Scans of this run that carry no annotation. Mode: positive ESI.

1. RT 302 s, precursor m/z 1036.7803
| 120.0789 | 24 |
| 323.1654 | 46 |
| 392.1874 | 63 |
| 395.2230 | 23 |
| 410.1974 | 39 |
| 491.2526 | 33 |
| 526.2612 | 20 |
| 543.3050 | 16 |
| 640.3571 | 100 |
| 641.3577 | 35 |

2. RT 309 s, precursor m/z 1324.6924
| 227.0992 | 38 |
| 326.1666 | 72 |
| 457.2043 | 27 |
| 583.3131 | 95 |
| 584.3190 | 27 |
| 622.2805 | 100 |
| 638.3422 | 57 |
| 1032.5927 | 44 |
| 1204.5922 | 43 |
| 1205.5912 | 29 |

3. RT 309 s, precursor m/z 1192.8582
| 216.0956 | 65 |
| 285.1155 | 24 |
| 303.1269 | 36 |
| 392.1859 | 21 |
| 398.1975 | 20 |
| 410.1984 | 23 |
| 491.2496 | 19 |
| 543.2963 | 19 |
| 640.3558 | 100 |
| 641.3596 | 36 |

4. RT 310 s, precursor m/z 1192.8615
| 216.0950 | 75 |
| 285.1151 | 28 |
| 303.1249 | 29 |
| 323.1662 | 36 |
| 398.1997 | 16 |
| 410.1964 | 26 |
| 491.2534 | 20 |
| 543.3038 | 17 |
| 640.3562 | 100 |
| 641.3594 | 47 |

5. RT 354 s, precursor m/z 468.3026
| 86.0956 | 6 |
| 104.1053 | 25 |
| 124.9992 | 11 |
| 184.0708 | 100 |
| 185.0748 | 7 |
| 285.2408 | 9 |
| 391.1371 | 5 |
| 409.1526 | 5 |
| 447.1671 | 5 |
| 468.3065 | 10 |

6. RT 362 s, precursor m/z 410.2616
| 155.0080 | 6 |
| 238.2496 | 100 |
| 239.2544 | 18 |
| 256.2628 | 19 |
| 257.2707 | 4 |
| 336.2290 | 5 |
| 392.2515 | 5 |
| 410.2625 | 10 |

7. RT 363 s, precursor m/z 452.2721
| 81.0687 | 3 |
| 104.1061 | 6 |
| 121.0992 | 4 |
| 135.1161 | 3 |
| 184.0727 | 12 |
| 237.2153 | 5 |
| 280.2610 | 15 |
| 281.2683 | 3 |
| 311.2543 | 100 |
| 312.2570 | 14 |

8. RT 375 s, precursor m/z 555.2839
| 98.9825 | 16 |
| 109.0257 | 5 |
| 155.0076 | 100 |
| 239.2341 | 7 |
| 313.2691 | 31 |
| 314.2750 | 9 |
| 393.2381 | 7 |
| 401.2842 | 8 |
| 473.1870 | 10 |

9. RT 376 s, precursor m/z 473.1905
| 299.2529 | 7 |
| 337.2691 | 18 |
| 369.1375 | 13 |
| 387.1441 | 29 |
| 405.1563 | 100 |
| 406.1590 | 17 |
| 423.1650 | 71 |
| 424.1745 | 16 |
| 425.1726 | 7 |
| 428.1726 | 5 |

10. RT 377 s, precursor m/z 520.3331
| 86.0951 | 3 |
| 104.1054 | 21 |
| 124.9977 | 6 |
| 184.0711 | 100 |
| 185.0740 | 6 |
| 258.1073 | 3 |
| 337.2688 | 3 |
| 502.3231 | 4 |
| 520.3334 | 20 |

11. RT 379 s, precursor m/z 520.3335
| 86.0951 | 5 |
| 104.1055 | 23 |
| 124.9972 | 7 |
| 184.0711 | 100 |
| 185.0737 | 7 |
| 258.1067 | 2 |
| 337.2715 | 3 |
| 502.3223 | 4 |
| 520.3323 | 14 |

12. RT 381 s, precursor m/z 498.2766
| 88.0365 | 7 |
| 98.9836 | 5 |
| 106.0474 | 3 |
| 155.0082 | 12 |
| 173.0158 | 7 |
| 184.0726 | 5 |
| 239.2357 | 5 |
| 313.2696 | 100 |
| 314.2747 | 23 |
| 326.2661 | 13 |

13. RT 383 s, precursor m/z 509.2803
| 98.9829 | 5 |
| 109.1001 | 5 |
| 123.1147 | 4 |
| 147.1151 | 6 |
| 155.0080 | 16 |
| 173.0172 | 14 |
| 184.0702 | 5 |
| 337.2692 | 100 |
| 338.2725 | 28 |
| 339.2703 | 5 |

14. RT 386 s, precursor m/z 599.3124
| 98.9820 | 4 |
| 149.1275 | 3 |
| 155.0084 | 11 |
| 188.0906 | 9 |
| 261.0337 | 5 |
| 265.2514 | 5 |
| 335.0631 | 4 |
| 339.2859 | 100 |
| 340.2897 | 25 |
| 516.2973 | 8 |

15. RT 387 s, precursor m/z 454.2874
| 85.0998 | 2 |
| 98.9825 | 2 |
| 155.0080 | 3 |
| 239.2332 | 3 |
| 282.2753 | 18 |
| 283.2810 | 4 |
| 313.2704 | 100 |
| 314.2734 | 20 |

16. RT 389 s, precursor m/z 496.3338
| 86.0951 | 4 |
| 104.1058 | 21 |
| 124.9980 | 5 |
| 184.0710 | 100 |
| 185.0744 | 7 |
| 224.1417 | 2 |
| 313.2693 | 5 |
| 478.3233 | 5 |
| 496.3329 | 20 |

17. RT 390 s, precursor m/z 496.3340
| 86.0959 | 5 |
| 104.1055 | 21 |
| 124.9976 | 7 |
| 184.0710 | 100 |
| 185.0739 | 7 |
| 258.1074 | 3 |
| 313.2714 | 4 |
| 478.3242 | 4 |
| 496.3330 | 16 |

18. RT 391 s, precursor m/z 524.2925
| 88.0389 | 5 |
| 98.9826 | 5 |
| 121.1001 | 3 |
| 155.0075 | 10 |
| 173.0193 | 12 |
| 265.2471 | 6 |
| 339.2850 | 100 |
| 340.2881 | 24 |
| 352.2806 | 11 |
| 353.2874 | 4 |

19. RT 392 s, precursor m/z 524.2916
| 98.9840 | 7 |
| 124.9972 | 8 |
| 155.0051 | 10 |
| 173.0198 | 11 |
| 184.0712 | 100 |
| 185.0729 | 5 |
| 265.2504 | 8 |
| 339.2860 | 87 |
| 340.2892 | 34 |
| 352.2820 | 16 |

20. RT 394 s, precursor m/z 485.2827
| 98.9826 | 4 |
| 155.0083 | 12 |
| 173.0182 | 4 |
| 239.2345 | 3 |
| 313.2703 | 100 |
| 314.2729 | 23 |
| 315.2748 | 2 |

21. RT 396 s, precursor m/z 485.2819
| 98.9829 | 7 |
| 155.0083 | 13 |
| 173.0180 | 5 |
| 239.2352 | 4 |
| 247.0533 | 2 |
| 257.2458 | 2 |
| 313.2701 | 100 |
| 314.2731 | 23 |
| 419.1706 | 10 |
| 437.1809 | 9 |

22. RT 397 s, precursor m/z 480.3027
| 98.9829 | 2 |
| 135.1150 | 3 |
| 155.0085 | 4 |
| 173.0191 | 2 |
| 265.2495 | 3 |
| 308.2912 | 17 |
| 309.2950 | 4 |
| 339.2855 | 100 |
| 340.2889 | 24 |
| 341.2910 | 3 |

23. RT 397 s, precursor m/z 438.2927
| 155.0079 | 6 |
| 266.2810 | 100 |
| 267.2848 | 19 |
| 284.2913 | 18 |
| 285.2940 | 4 |
| 364.2578 | 6 |
| 420.2817 | 5 |
| 438.2921 | 9 |

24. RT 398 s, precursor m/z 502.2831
| 339.2870 | 42 |
| 340.2914 | 9 |
| 435.1425 | 12 |
| 441.2292 | 16 |
| 459.2435 | 100 |
| 460.2436 | 21 |
| 467.2940 | 31 |
| 475.2054 | 18 |
| 476.2064 | 10 |
| 502.2863 | 10 |

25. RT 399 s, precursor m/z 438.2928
| 98.9817 | 2 |
| 155.0075 | 9 |
| 266.2814 | 100 |
| 267.2846 | 19 |
| 284.2918 | 17 |
| 285.2935 | 4 |
| 364.2565 | 4 |
| 420.2830 | 3 |
| 438.2923 | 6 |

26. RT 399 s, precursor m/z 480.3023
| 104.1040 | 7 |
| 124.9964 | 6 |
| 135.1166 | 5 |
| 155.0088 | 7 |
| 184.0718 | 10 |
| 216.0583 | 8 |
| 308.2933 | 20 |
| 309.2939 | 7 |
| 339.2845 | 100 |
| 340.2912 | 25 |

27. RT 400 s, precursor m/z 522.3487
| 86.0948 | 4 |
| 104.1059 | 21 |
| 124.9976 | 7 |
| 184.0712 | 100 |
| 185.0753 | 6 |
| 258.1053 | 4 |
| 339.2859 | 3 |
| 504.3341 | 4 |
| 522.3480 | 20 |

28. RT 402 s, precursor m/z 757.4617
| 757.4608 | 100 |

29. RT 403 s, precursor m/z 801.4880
| 801.4861 | 100 |

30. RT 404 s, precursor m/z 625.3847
| 413.9723 | 2 |
| 455.9811 | 3 |
| 475.9881 | 3 |
| 477.9813 | 6 |
| 539.9984 | 13 |
| 541.0028 | 2 |
| 558.0078 | 4 |
| 622.0212 | 100 |
| 623.0237 | 24 |
| 625.3842 | 88 |

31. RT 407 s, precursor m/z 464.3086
| 149.0959 | 4 |
| 155.0078 | 10 |
| 292.2957 | 100 |
| 293.3001 | 21 |
| 310.3079 | 28 |
| 311.3130 | 8 |
| 337.2004 | 4 |
| 390.2744 | 6 |
| 446.2964 | 6 |
| 464.3118 | 9 |

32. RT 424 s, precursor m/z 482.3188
| 95.0847 | 3 |
| 98.9828 | 3 |
| 155.0093 | 7 |
| 267.2705 | 3 |
| 310.3069 | 24 |
| 311.3127 | 6 |
| 341.3029 | 100 |
| 342.3076 | 27 |
| 343.3100 | 5 |

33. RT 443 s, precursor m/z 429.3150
| 165.0894 | 28 |
| 355.2117 | 11 |
| 371.1838 | 23 |
| 372.1884 | 5 |
| 373.2233 | 11 |
| 374.2292 | 5 |
| 429.3144 | 100 |

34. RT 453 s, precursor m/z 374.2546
| 112.0262 | 11 |
| 130.9996 | 40 |
| 149.0101 | 37 |
| 167.0213 | 19 |
| 223.0460 | 12 |
| 263.2345 | 10 |
| 319.1954 | 18 |
| 337.2023 | 100 |
| 338.2062 | 22 |
| 355.2100 | 12 |

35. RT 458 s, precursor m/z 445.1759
| 164.9823 | 27 |
| 182.9484 | 90 |
| 184.9457 | 35 |
| 200.9582 | 16 |
| 333.1461 | 22 |
| 335.1632 | 100 |
| 336.1668 | 25 |
| 337.2716 | 16 |
| 353.1730 | 24 |
| 443.3279 | 19 |

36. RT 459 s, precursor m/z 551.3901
| 130.9998 | 13 |
| 149.0101 | 19 |
| 167.0210 | 14 |
| 197.1177 | 26 |
| 206.1226 | 28 |
| 243.1406 | 19 |
| 337.2016 | 65 |
| 374.2547 | 100 |
| 374.7558 | 51 |
| 375.2569 | 14 |

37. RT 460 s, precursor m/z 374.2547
| 95.0827 | 5 |
| 109.0997 | 5 |
| 130.9994 | 22 |
| 149.0106 | 31 |
| 167.0209 | 10 |
| 206.1214 | 7 |
| 319.1924 | 19 |
| 337.2022 | 100 |
| 338.2043 | 22 |
| 355.2110 | 17 |

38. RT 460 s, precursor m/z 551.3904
| 131.0005 | 17 |
| 149.0109 | 27 |
| 197.1177 | 31 |
| 206.1232 | 37 |
| 243.1402 | 19 |
| 319.1913 | 17 |
| 337.2013 | 75 |
| 338.2052 | 21 |
| 374.2545 | 100 |
| 374.7557 | 54 |

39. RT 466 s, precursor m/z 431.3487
| 151.0739 | 100 |
| 152.0784 | 11 |
| 311.2912 | 43 |
| 312.3000 | 7 |
| 337.2037 | 5 |

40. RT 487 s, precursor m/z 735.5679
| 376.2711 | 11 |
| 376.7725 | 5 |
| 379.2792 | 100 |
| 380.2823 | 23 |
| 381.2847 | 3 |

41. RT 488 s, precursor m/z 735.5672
| 376.2686 | 12 |
| 376.7728 | 6 |
| 379.2793 | 100 |
| 380.2825 | 24 |
| 381.2860 | 4 |

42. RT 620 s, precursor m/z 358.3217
| 203.1417 | 17 |
| 205.1591 | 11 |
| 219.1748 | 100 |
| 220.1767 | 25 |
| 273.2207 | 14 |
| 343.2991 | 13 |

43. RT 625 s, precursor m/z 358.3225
| 161.0938 | 5 |
| 203.1440 | 13 |
| 204.1435 | 2 |
| 205.1594 | 3 |
| 217.1566 | 3 |
| 219.1743 | 100 |
| 220.1782 | 14 |
| 273.2192 | 10 |
| 274.2242 | 4 |
| 343.2981 | 16 |

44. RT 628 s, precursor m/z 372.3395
| 173.1327 | 4 |
| 175.1120 | 4 |
| 177.1265 | 5 |
| 217.1610 | 18 |
| 218.1607 | 5 |
| 233.1898 | 100 |
| 234.1934 | 17 |

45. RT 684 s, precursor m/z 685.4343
| 190.9038 | 3 |
| 685.4350 | 100 |

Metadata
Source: Mus musculus
Acquired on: impact
Method: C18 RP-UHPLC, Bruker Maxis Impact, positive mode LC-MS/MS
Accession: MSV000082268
